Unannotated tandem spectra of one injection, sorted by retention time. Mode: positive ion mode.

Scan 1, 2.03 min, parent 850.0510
242.2803 | 33; 325.2728 | 33; 357.1877 | 33; 381.1036 | 29; 396.9227 | 49; 436.2094 | 41; 550.7297 | 45; 574.7938 | 56; 635.9672 | 40; 647.1839 | 36; 808.0065 | 100; 809.0183 | 21; 811.0519 | 32

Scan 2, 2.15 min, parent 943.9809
238.7710 | 10; 465.9168 | 20; 517.2250 | 33; 549.0362 | 19; 604.7596 | 42; 644.7615 | 47; 677.9777 | 38; 680.7167 | 21; 718.6393 | 22; 721.7318 | 28; 792.7752 | 33; 823.3707 | 33; 943.9819 | 100

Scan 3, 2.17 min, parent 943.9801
134.9983 | 31; 261.3150 | 10; 329.1685 | 49; 469.9775 | 28; 470.1199 | 18; 666.7733 | 27; 774.0632 | 22; 804.6771 | 35; 847.9370 | 18; 943.9828 | 100; 943.9907 | 81

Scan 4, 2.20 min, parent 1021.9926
225.2096 | 4; 568.7030 | 19; 579.8828 | 28; 601.7485 | 38; 775.9807 | 11; 811.0643 | 35; 943.9751 | 100; 944.0882 | 28; 944.9424 | 36; 944.9996 | 56; 1007.9561 | 20

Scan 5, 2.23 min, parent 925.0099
248.9244 | 4; 321.9330 | 5; 341.9480 | 4; 453.9430 | 5; 565.9692 | 10; 677.9706 | 12; 678.0923 | 5; 678.9641 | 5; 698.7029 | 4; 703.1818 | 4; 789.9871 | 7; 791.0022 | 5; 921.7889 | 5; 922.0147 | 100; 922.1295 | 6; 922.8912 | 4; 923.0234 | 25

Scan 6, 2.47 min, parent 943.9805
334.8982 | 28; 407.8254 | 20; 463.8399 | 23; 523.9722 | 7; 527.3719 | 14; 534.8805 | 21; 588.7001 | 18; 677.7381 | 32; 690.5311 | 4; 742.0888 | 24; 847.7097 | 26; 911.4665 | 24; 913.5167 | 20; 943.9893 | 100

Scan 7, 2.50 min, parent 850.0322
193.9954 | 23; 236.9595 | 16; 269.9330 | 22; 299.9238 | 19; 322.8613 | 34; 410.2325 | 32; 538.3938 | 11; 568.7114 | 23; 570.8207 | 20; 583.9579 | 16; 597.7408 | 22; 598.6705 | 26; 602.7681 | 13; 617.0912 | 12; 627.9864 | 19; 636.9811 | 17; 650.6362 | 24; 808.0063 | 100; 809.0234 | 8; 809.6237 | 11

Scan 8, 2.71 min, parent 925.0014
321.9350 | 4; 431.9429 | 6; 451.9966 | 4; 453.9536 | 5; 545.9490 | 5; 677.9837 | 13; 782.7815 | 4; 789.9935 | 10; 790.9918 | 6; 922.0110 | 100; 922.1189 | 8; 923.0128 | 33

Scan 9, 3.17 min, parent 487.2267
112.9585 | 20; 149.0645 | 37; 184.9119 | 18; 192.1922 | 25; 228.0917 | 27; 255.1100 | 100; 256.1104 | 52; 276.8901 | 22; 276.9928 | 19; 283.1280 | 5; 351.1832 | 19

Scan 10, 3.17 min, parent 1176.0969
135.0005 | 19; 183.9875 | 12; 190.1915 | 18; 225.0420 | 14; 255.0721 | 21; 255.1105 | 100; 255.1992 | 11; 256.1138 | 20; 257.1233 | 8; 257.8994 | 16; 427.8692 | 13; 428.9320 | 15; 530.1408 | 20; 612.6644 | 5; 709.7238 | 13; 722.7202 | 14; 880.2173 | 17; 908.6328 | 12; 943.9948 | 11; 952.7411 | 13; 960.5220 | 17; 1036.0063 | 9

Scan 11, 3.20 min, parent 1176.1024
192.8495 | 7; 214.1332 | 7; 217.0145 | 8; 249.1531 | 9; 254.7670 | 9; 255.1115 | 100; 256.1145 | 25; 468.0373 | 5; 518.1707 | 8; 566.9424 | 7; 644.6594 | 6; 663.6822 | 5; 678.9408 | 8; 808.6613 | 6; 810.6264 | 10; 865.6927 | 7; 883.5981 | 6; 943.9581 | 8; 944.0319 | 6; 969.2266 | 8; 979.6829 | 5; 987.9669 | 5

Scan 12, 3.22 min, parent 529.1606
132.0293 | 26; 157.9560 | 26; 160.0753 | 100; 161.0730 | 24; 162.0850 | 31; 174.0543 | 21; 199.0934 | 22; 203.0899 | 22; 217.7895 | 27; 231.1154 | 34; 232.1181 | 30; 252.0014 | 22; 253.0230 | 23; 256.8937 | 28; 280.0205 | 25; 283.0630 | 28; 295.1521 | 19; 297.0426 | 19; 313.0641 | 47; 323.0583 | 26; 341.1117 | 20; 423.2710 | 23

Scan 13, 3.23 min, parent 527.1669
145.0580 | 22; 148.0820 | 18; 160.0758 | 100; 162.0748 | 17; 162.0926 | 18; 174.0566 | 25; 194.9837 | 17; 231.1167 | 44; 233.7354 | 16; 270.0150 | 17; 280.0355 | 17; 312.8377 | 20; 313.0627 | 16; 314.0692 | 15; 314.0957 | 18; 315.0630 | 24; 345.9441 | 21; 412.3762 | 21; 412.8169 | 17; 428.8519 | 20; 515.8585 | 18; 525.3127 | 19

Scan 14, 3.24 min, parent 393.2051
122.9428 | 19; 149.0243 | 30; 163.0213 | 23; 236.9015 | 34; 255.9025 | 9; 264.9469 | 35; 329.1792 | 27; 347.1890 | 15; 350.8776 | 24; 359.7502 | 30; 373.1763 | 28; 387.7179 | 18; 393.2089 | 100

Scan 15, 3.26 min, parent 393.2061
131.0522 | 18; 133.1040 | 26; 139.1224 | 17; 149.0269 | 25; 151.0271 | 27; 166.9145 | 19; 169.0142 | 12; 200.0634 | 23; 216.9794 | 10; 226.9510 | 22; 246.8526 | 15; 256.0967 | 15; 259.9074 | 17; 260.9416 | 27; 273.9208 | 17; 291.2362 | 24; 307.1642 | 28; 311.2590 | 25; 318.7867 | 15; 328.2012 | 18; 331.6573 | 25; 393.2082 | 100

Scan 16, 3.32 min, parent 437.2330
158.9156 | 17; 160.9569 | 19; 187.0864 | 18; 199.9256 | 12; 221.8826 | 14; 240.8606 | 12; 249.0560 | 20; 284.0836 | 20; 284.7751 | 6; 315.2363 | 17; 345.8481 | 21; 390.9502 | 12; 394.2075 | 10; 399.1546 | 22; 420.2016 | 15; 430.7936 | 17; 437.2337 | 100

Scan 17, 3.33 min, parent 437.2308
121.0677 | 67; 133.9827 | 78; 135.0006 | 72; 148.9578 | 65; 173.0671 | 72; 223.1028 | 65; 268.9012 | 37; 283.1217 | 67; 294.7353 | 100; 302.9617 | 74; 324.8712 | 72; 361.8486 | 67

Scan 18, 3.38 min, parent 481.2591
245.0700 | 21; 255.0624 | 12; 330.8203 | 18; 369.8537 | 8; 477.1273 | 10; 481.2603 | 100

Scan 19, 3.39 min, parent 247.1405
98.9884 | 38; 112.9246 | 35; 124.8612 | 20; 130.0651 | 34; 131.0362 | 26; 132.0726 | 51; 144.8518 | 24; 145.0539 | 69; 145.0818 | 43; 146.0616 | 32; 153.1156 | 37; 159.0709 | 14; 160.0727 | 100; 171.0670 | 22; 181.1743 | 34; 183.0141 | 18; 232.1221 | 28; 242.8969 | 27

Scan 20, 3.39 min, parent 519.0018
162.9347 | 30; 229.0424 | 31; 252.9656 | 54; 308.9525 | 28; 319.9140 | 41; 321.0684 | 34; 352.8746 | 17; 395.4724 | 100; 415.9036 | 23; 433.9547 | 20

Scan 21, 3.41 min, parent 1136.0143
215.0224 | 27; 215.0925 | 43; 216.0656 | 41; 238.9859 | 28; 483.3909 | 48; 650.6616 | 23; 750.9418 | 35; 752.3168 | 27; 769.0700 | 26; 775.7354 | 36; 804.1624 | 22; 816.3029 | 40; 833.9111 | 23; 858.7206 | 27; 871.5527 | 45; 931.6949 | 29; 941.4404 | 19; 942.2344 | 21; 943.9310 | 27; 943.9922 | 100; 944.9917 | 21; 955.5013 | 23

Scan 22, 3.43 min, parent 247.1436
117.0586 | 18; 145.0491 | 31; 159.0286 | 22; 160.0762 | 100; 166.9582 | 26; 169.0556 | 28; 174.0528 | 30; 176.0621 | 24; 176.9320 | 21; 177.0724 | 30; 217.1143 | 30; 229.9260 | 32; 232.1146 | 34; 247.1403 | 16

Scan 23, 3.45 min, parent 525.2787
97.0691 | 100; 155.0650 | 87; 259.1154 | 77; 268.8779 | 62; 274.1184 | 60; 276.9166 | 64; 282.9706 | 89; 290.0180 | 49; 312.1549 | 45; 326.7784 | 66; 330.7950 | 64; 347.3687 | 9; 405.3533 | 96; 410.0915 | 66; 474.8218 | 45; 511.8067 | 55; 515.6185 | 47; 522.7338 | 38

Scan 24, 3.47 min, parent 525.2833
216.9558 | 40; 218.9510 | 41; 238.9581 | 48; 249.0148 | 44; 258.1582 | 40; 266.9460 | 35; 274.9659 | 26; 295.9524 | 34; 302.9231 | 36; 314.0848 | 15; 315.1827 | 42; 322.9220 | 34; 323.8562 | 30; 349.2351 | 39; 402.8366 | 23; 435.8931 | 43; 525.2836 | 100

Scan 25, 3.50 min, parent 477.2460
112.9945 | 60; 133.9757 | 34; 162.0925 | 42; 186.0912 | 66; 189.0760 | 44; 198.0836 | 46; 200.0647 | 52; 203.1181 | 51; 231.1118 | 100; 232.1205 | 57; 273.8352 | 46; 280.9120 | 35; 291.0189 | 55; 293.1448 | 34; 293.7926 | 35; 324.8385 | 40; 337.8587 | 33; 394.3217 | 38; 407.9703 | 40; 431.2642 | 38; 462.8290 | 37; 468.7869 | 42

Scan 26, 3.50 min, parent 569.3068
156.0829 | 19; 162.9450 | 19; 182.9335 | 15; 223.9059 | 18; 235.2103 | 14; 242.8568 | 2; 261.8072 | 9; 278.9008 | 17; 410.0392 | 20; 413.1443 | 15; 435.2080 | 19; 436.7997 | 20; 545.9246 | 14; 548.3128 | 13; 567.3028 | 14; 569.3140 | 100

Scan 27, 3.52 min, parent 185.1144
101.9530 | 56; 115.0624 | 66; 116.9704 | 60; 121.0303 | 71; 123.0465 | 52; 124.9703 | 95; 125.0015 | 87; 128.9599 | 74; 131.9858 | 44; 138.9487 | 52; 149.0211 | 63; 152.0242 | 100; 156.0705 | 47; 164.0495 | 81; 171.1010 | 26; 174.8862 | 56; 177.0194 | 18

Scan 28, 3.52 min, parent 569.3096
154.0136 | 32; 210.1618 | 82; 210.9676 | 68; 245.1450 | 24; 327.2212 | 76; 341.9907 | 100; 363.2960 | 74; 379.0509 | 52; 385.8312 | 86; 492.9025 | 44; 497.0826 | 52; 545.9619 | 72; 566.7673 | 78; 567.2413 | 48

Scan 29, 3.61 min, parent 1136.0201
107.9657 | 17; 135.0052 | 17; 215.0372 | 35; 250.1754 | 20; 251.1176 | 24; 252.9945 | 18; 471.6790 | 27; 537.8220 | 19; 539.8733 | 13; 564.8503 | 16; 621.8674 | 22; 677.5421 | 25; 698.7282 | 15; 824.7129 | 16; 853.8818 | 16; 879.9939 | 15; 943.8429 | 17; 943.9966 | 100; 944.0692 | 16; 945.0171 | 18; 945.3905 | 23; 949.6545 | 21

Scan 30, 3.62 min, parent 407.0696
109.0645 | 26; 112.0677 | 23; 157.9635 | 27; 158.1537 | 9; 183.1383 | 26; 215.0316 | 100; 233.0543 | 19; 237.9657 | 32; 285.2118 | 9; 323.2337 | 9; 332.8221 | 15; 376.9577 | 26; 405.2576 | 21

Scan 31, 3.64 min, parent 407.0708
129.1091 | 48; 149.0256 | 38; 174.9020 | 46; 187.9775 | 48; 193.0679 | 20; 195.0531 | 46; 215.0315 | 100; 215.0721 | 53; 216.0405 | 58; 216.1944 | 11; 224.0757 | 37; 225.1405 | 31; 230.0338 | 49; 233.0424 | 58; 233.9848 | 46; 234.9936 | 53; 249.1060 | 23; 274.9297 | 51; 277.9908 | 39

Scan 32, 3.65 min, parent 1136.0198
128.9463 | 25; 213.0686 | 31; 215.0232 | 64; 422.7959 | 20; 473.9463 | 19; 593.8109 | 18; 597.9454 | 18; 632.4634 | 15; 673.7390 | 16; 695.7215 | 28; 773.4589 | 32; 775.8409 | 16; 804.1795 | 39; 817.9189 | 15; 819.4736 | 15; 852.8985 | 18; 912.1400 | 16; 943.9873 | 100; 945.0042 | 26; 963.1702 | 15; 1011.9202 | 15; 1096.8879 | 18

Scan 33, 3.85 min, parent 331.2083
105.0448 | 20; 174.8862 | 43; 216.9383 | 41; 331.2089 | 100

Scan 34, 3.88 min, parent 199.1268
120.9515 | 65; 125.0015 | 43; 134.9407 | 37; 138.9485 | 45; 144.0911 | 55; 153.0714 | 49; 156.9796 | 48; 174.9704 | 100

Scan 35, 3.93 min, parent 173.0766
120.9669 | 45; 124.0066 | 64; 138.9605 | 100; 152.9484 | 60

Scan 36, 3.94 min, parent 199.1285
101.9430 | 43; 116.9768 | 100; 120.0361 | 33; 120.9559 | 38; 138.9520 | 55; 139.0004 | 15; 140.9454 | 53; 144.0673 | 21; 157.0792 | 40; 158.9732 | 35; 174.9727 | 34; 192.9851 | 53

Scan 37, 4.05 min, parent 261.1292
131.0022 | 100; 138.9747 | 38; 155.0405 | 36; 197.9774 | 54; 201.9372 | 36; 227.0681 | 35

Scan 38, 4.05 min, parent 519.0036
155.0083 | 59; 177.1176 | 49; 184.9501 | 58; 221.1391 | 66; 256.0747 | 59; 281.0858 | 51; 287.1277 | 69; 292.8828 | 50; 305.9936 | 45; 311.9725 | 65; 312.1518 | 51; 320.8693 | 53; 348.0613 | 100; 366.6956 | 65; 378.8421 | 54; 386.4729 | 62; 396.1938 | 53; 405.8710 | 68; 427.1496 | 51; 462.9666 | 61; 498.6002 | 73; 501.9941 | 64

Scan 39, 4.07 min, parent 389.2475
164.0675 | 27; 176.0226 | 27; 180.8934 | 24; 212.8829 | 23; 246.2308 | 41; 254.2211 | 9; 255.1136 | 20; 256.8747 | 39; 269.1198 | 35; 299.0941 | 21; 300.2000 | 21; 306.8889 | 31; 319.3985 | 33; 387.2480 | 27; 389.2527 | 100

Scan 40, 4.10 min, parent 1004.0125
132.9892 | 30; 134.9958 | 35; 148.9600 | 20; 297.0870 | 35; 443.0405 | 34; 472.8204 | 30; 545.2319 | 37; 551.2855 | 37; 568.7637 | 29; 602.7537 | 20; 605.7576 | 35; 612.6399 | 22; 628.7798 | 29; 632.8038 | 35; 678.7957 | 29; 684.7408 | 22; 698.7117 | 29; 729.8917 | 22; 807.6882 | 23; 818.1180 | 32; 943.9924 | 100; 944.1172 | 39

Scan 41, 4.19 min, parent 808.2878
211.0862 | 7; 220.9436 | 6; 363.9223 | 6; 399.1544 | 8; 403.1234 | 7; 411.6612 | 8; 424.8448 | 5; 427.2069 | 7; 427.9189 | 7; 428.0053 | 5; 428.1594 | 100; 429.1602 | 30; 430.1642 | 11; 431.1582 | 6; 433.4205 | 8; 455.0224 | 5; 504.0873 | 6; 528.8359 | 6; 565.9670 | 6; 583.6218 | 8; 650.9871 | 5; 781.0834 | 6

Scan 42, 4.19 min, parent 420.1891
121.9913 | 10; 145.0531 | 20; 147.9876 | 11; 149.0306 | 10; 160.0289 | 11; 160.0757 | 100; 161.0777 | 23; 177.0248 | 12; 203.1206 | 16; 213.1007 | 11; 225.0421 | 13; 227.8094 | 11; 231.2015 | 11; 232.1315 | 11; 233.1299 | 12; 241.0922 | 10; 278.8577 | 11; 317.1366 | 10; 343.9960 | 11; 352.9162 | 10; 395.2710 | 11; 420.1888 | 49

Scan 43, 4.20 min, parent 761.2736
107.9677 | 17; 112.0845 | 16; 124.0724 | 19; 141.1061 | 14; 226.0584 | 17; 265.0603 | 16; 270.0808 | 14; 293.9907 | 13; 294.0670 | 17; 298.7946 | 14; 308.1320 | 12; 336.1253 | 47; 364.1210 | 38; 364.1562 | 12; 365.1230 | 12; 381.1482 | 100; 382.1541 | 22; 383.1478 | 14; 403.1262 | 28; 404.1284 | 15; 482.0881 | 14; 505.0486 | 15

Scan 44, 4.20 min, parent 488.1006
127.0841 | 34; 189.0898 | 32; 200.1057 | 28; 211.0833 | 30; 225.0600 | 28; 228.0618 | 35; 271.0855 | 28; 281.0823 | 27; 288.9072 | 32; 295.0153 | 39; 302.9962 | 29; 309.0298 | 39; 314.8510 | 25; 403.1245 | 100; 404.1370 | 48; 438.1279 | 28; 445.0833 | 41; 461.0882 | 26; 471.1992 | 13; 483.0150 | 28; 486.0906 | 19

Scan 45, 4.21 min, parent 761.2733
97.0869 | 19; 110.0227 | 17; 124.0709 | 18; 153.0813 | 18; 176.8421 | 18; 195.0616 | 18; 240.2924 | 18; 266.0755 | 18; 294.0761 | 18; 295.0973 | 18; 308.1277 | 41; 309.1427 | 19; 317.1082 | 18; 336.1225 | 91; 337.1263 | 20; 364.1165 | 43; 381.1487 | 100; 382.1516 | 45; 403.1264 | 27; 418.8723 | 17; 703.3810 | 18; 722.0145 | 17

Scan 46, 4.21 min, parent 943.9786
214.0052 | 31; 301.2180 | 33; 327.0305 | 34; 343.1695 | 32; 377.1006 | 42; 403.1272 | 100; 404.1387 | 33; 405.1332 | 27; 424.9432 | 40; 442.0986 | 30; 446.8696 | 30; 486.9641 | 28; 567.0660 | 31; 568.0618 | 36; 593.0596 | 28; 600.5620 | 29; 644.0081 | 28; 649.4745 | 32; 699.0067 | 31; 864.5634 | 31; 885.2797 | 27; 941.8318 | 36

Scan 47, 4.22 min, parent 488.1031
172.9754 | 46; 192.1261 | 34; 254.9006 | 39; 275.0288 | 38; 281.1691 | 38; 281.1958 | 23; 306.9271 | 16; 308.8794 | 37; 366.9965 | 21; 376.1658 | 25; 383.1384 | 35; 399.0669 | 37; 403.1359 | 100; 404.1283 | 28; 405.1205 | 44; 414.6994 | 15; 415.4901 | 25; 417.0860 | 42; 427.7336 | 35; 437.1161 | 65; 443.0616 | 55; 455.9526 | 56

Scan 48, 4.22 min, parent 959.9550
242.0511 | 29; 385.1200 | 38; 403.1200 | 100; 404.1279 | 77; 405.1348 | 37; 420.1972 | 32; 466.0246 | 27; 475.5343 | 30; 488.1128 | 31; 515.1083 | 27; 571.1208 | 27; 584.8773 | 27; 629.0197 | 32; 672.7375 | 24; 685.5069 | 40; 722.9882 | 43; 739.3322 | 27; 797.6236 | 38; 812.2994 | 41; 839.6920 | 28; 852.6663 | 27; 957.9897 | 31

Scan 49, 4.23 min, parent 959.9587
132.9939 | 20; 176.8183 | 16; 303.1799 | 19; 351.0940 | 30; 368.3171 | 17; 391.7257 | 23; 400.9180 | 19; 401.7114 | 27; 403.1309 | 100; 404.1286 | 52; 405.1442 | 21; 405.7986 | 27; 410.9145 | 28; 419.0884 | 25; 475.0479 | 19; 481.2408 | 22; 517.0844 | 22; 539.0226 | 19; 570.9117 | 19; 571.0211 | 23; 701.1555 | 17; 817.9821 | 18

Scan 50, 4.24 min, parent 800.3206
160.0753 | 7; 179.0058 | 12; 233.1349 | 8; 292.9406 | 7; 335.2046 | 8; 346.1256 | 8; 350.9970 | 8; 352.2884 | 7; 392.8531 | 9; 403.1226 | 7; 404.1245 | 10; 419.1039 | 23; 419.2117 | 16; 420.1071 | 8; 420.1947 | 100; 421.1956 | 37; 422.1926 | 15; 423.4623 | 8; 438.1119 | 7; 451.9582 | 10; 459.1799 | 7; 653.0251 | 9

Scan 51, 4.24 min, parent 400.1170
127.0976 | 36; 129.1024 | 39; 136.0122 | 38; 152.0587 | 37; 153.0701 | 35; 165.0363 | 62; 181.0675 | 35; 183.0440 | 47; 192.2062 | 34; 210.0518 | 73; 219.0603 | 78; 225.0564 | 100; 226.0525 | 39; 228.0579 | 71; 259.0900 | 35; 292.0249 | 36; 305.0298 | 39; 306.0631 | 36; 311.0345 | 36; 326.0359 | 37; 336.1253 | 59; 344.0367 | 35

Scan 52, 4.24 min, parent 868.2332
107.9719 | 8; 117.9627 | 9; 226.9511 | 8; 235.1372 | 7; 281.0924 | 10; 287.0533 | 11; 320.8977 | 7; 371.9432 | 7; 403.1261 | 100; 404.1346 | 27; 426.9355 | 7; 443.0450 | 7; 453.0674 | 13; 482.1101 | 7; 487.1883 | 7; 489.1122 | 8; 534.0897 | 9; 592.7835 | 7; 770.9099 | 10; 781.9404 | 8; 790.9432 | 12; 826.9491 | 7

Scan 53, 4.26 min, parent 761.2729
124.0785 | 5; 125.0830 | 4; 127.0854 | 14; 225.0530 | 14; 226.0519 | 5; 253.0595 | 5; 266.0824 | 8; 294.0747 | 17; 295.0778 | 5; 308.1283 | 14; 309.1269 | 5; 336.0723 | 5; 336.1230 | 49; 337.1273 | 6; 341.8877 | 4; 364.1208 | 33; 365.1193 | 6; 365.3626 | 4; 381.1453 | 100; 382.1485 | 28; 403.1304 | 5

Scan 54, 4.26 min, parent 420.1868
123.0046 | 31; 131.1594 | 32; 133.9942 | 36; 145.0530 | 33; 148.0796 | 38; 160.0775 | 100; 161.0752 | 36; 164.9251 | 28; 168.0943 | 29; 176.8923 | 33; 189.0820 | 38; 217.1026 | 38; 225.0570 | 35; 228.1790 | 30; 233.1211 | 27; 265.0408 | 41; 295.1794 | 33; 305.8959 | 30; 327.0485 | 32; 351.1573 | 36; 381.1464 | 38; 387.4671 | 31

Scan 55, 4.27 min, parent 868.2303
239.1984 | 9; 254.1163 | 8; 261.8105 | 9; 282.8603 | 7; 294.9879 | 8; 334.3523 | 9; 378.7643 | 7; 402.1063 | 9; 403.1291 | 100; 404.1290 | 15; 405.1172 | 7; 405.1496 | 9; 419.0679 | 7; 485.0905 | 7; 485.1788 | 8; 488.0987 | 15; 508.9474 | 10; 511.0869 | 7; 523.1074 | 8; 568.0333 | 8; 619.8090 | 7; 668.3824 | 8

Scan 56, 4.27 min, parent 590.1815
95.0949 | 43; 113.0770 | 40; 145.8958 | 42; 184.0524 | 43; 192.0820 | 40; 219.0562 | 100; 220.9465 | 46; 278.0274 | 39; 290.9884 | 45; 294.1100 | 45; 322.0467 | 47; 335.1899 | 41; 336.1105 | 52; 344.0439 | 40; 345.0118 | 41; 381.1565 | 72; 392.1157 | 40; 400.1191 | 47; 403.1252 | 69; 438.1111 | 39; 452.0765 | 51; 483.1108 | 45

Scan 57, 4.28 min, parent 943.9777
181.0566 | 33; 226.9450 | 27; 317.1152 | 27; 327.7794 | 15; 403.1281 | 100; 404.1321 | 59; 407.9698 | 27; 424.9390 | 32; 482.0836 | 31; 504.0692 | 33; 518.8506 | 22; 520.0754 | 32; 520.1480 | 33; 531.0945 | 35; 531.4708 | 15; 543.7922 | 32; 580.0833 | 21; 682.7736 | 22; 690.0321 | 19; 754.8905 | 26; 768.9599 | 20; 862.8844 | 29

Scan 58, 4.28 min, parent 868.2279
152.1077 | 23; 156.9494 | 27; 269.0706 | 25; 308.0124 | 22; 338.2247 | 21; 397.9860 | 21; 402.8648 | 23; 403.1292 | 100; 403.1635 | 22; 404.1391 | 21; 415.1493 | 21; 437.1113 | 27; 488.1129 | 24; 506.0776 | 24; 522.0835 | 26; 569.0012 | 24; 702.0302 | 31; 709.0084 | 26; 722.9184 | 40; 745.1393 | 21; 761.9501 | 23; 862.9254 | 21

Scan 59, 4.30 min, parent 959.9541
107.9678 | 39; 132.9870 | 33; 141.0683 | 45; 282.1713 | 48; 303.0656 | 40; 364.9977 | 36; 365.1118 | 45; 373.9034 | 34; 386.8211 | 43; 389.2048 | 42; 403.1347 | 100; 407.1677 | 53; 437.2119 | 44; 493.1370 | 41; 565.0963 | 38; 642.9078 | 40; 643.0491 | 35; 653.2337 | 56; 679.0297 | 40; 730.2903 | 38; 731.6033 | 39; 922.2066 | 35

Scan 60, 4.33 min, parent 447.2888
178.8489 | 16; 194.8172 | 15; 213.9327 | 23; 224.9140 | 18; 228.9285 | 19; 245.0674 | 16; 252.8934 | 12; 262.0201 | 24; 320.8231 | 17; 328.9773 | 19; 338.8697 | 29; 344.6537 | 27; 360.2527 | 17; 363.2054 | 13; 365.7854 | 17; 373.3535 | 13; 391.0605 | 25; 405.8310 | 23; 441.7978 | 9; 445.6940 | 18; 447.2926 | 100

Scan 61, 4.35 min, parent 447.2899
139.0497 | 17; 149.0184 | 20; 186.0478 | 22; 251.9129 | 28; 255.0214 | 19; 261.0543 | 17; 271.0757 | 2; 276.9831 | 21; 289.3103 | 13; 291.7766 | 25; 293.1109 | 22; 310.0699 | 23; 323.2229 | 19; 327.8372 | 19; 336.0103 | 18; 389.2243 | 7; 389.2557 | 24; 390.2498 | 21; 397.7718 | 24; 423.2382 | 20; 444.8440 | 11; 447.2941 | 100

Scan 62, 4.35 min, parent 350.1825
140.0819 | 9; 143.0705 | 27; 146.0618 | 64; 148.0723 | 30; 158.0636 | 36; 160.0774 | 100; 161.0780 | 33; 167.9318 | 43; 172.0761 | 43; 174.0909 | 39; 189.0953 | 27; 201.8862 | 40; 206.0847 | 47; 217.1012 | 67; 217.8541 | 4; 218.1039 | 43; 219.9212 | 40; 225.9567 | 44; 294.9504 | 42; 350.1845 | 20

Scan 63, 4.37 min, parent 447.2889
149.0207 | 28; 160.0741 | 28; 221.1062 | 25; 230.0799 | 17; 244.9455 | 21; 252.9273 | 21; 255.0371 | 39; 301.1315 | 27; 326.7892 | 18; 424.9675 | 7; 431.2015 | 23; 447.2940 | 100

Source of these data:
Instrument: maXis
Run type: standard
Method: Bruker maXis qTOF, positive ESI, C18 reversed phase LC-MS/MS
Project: NIH Natural Products Library
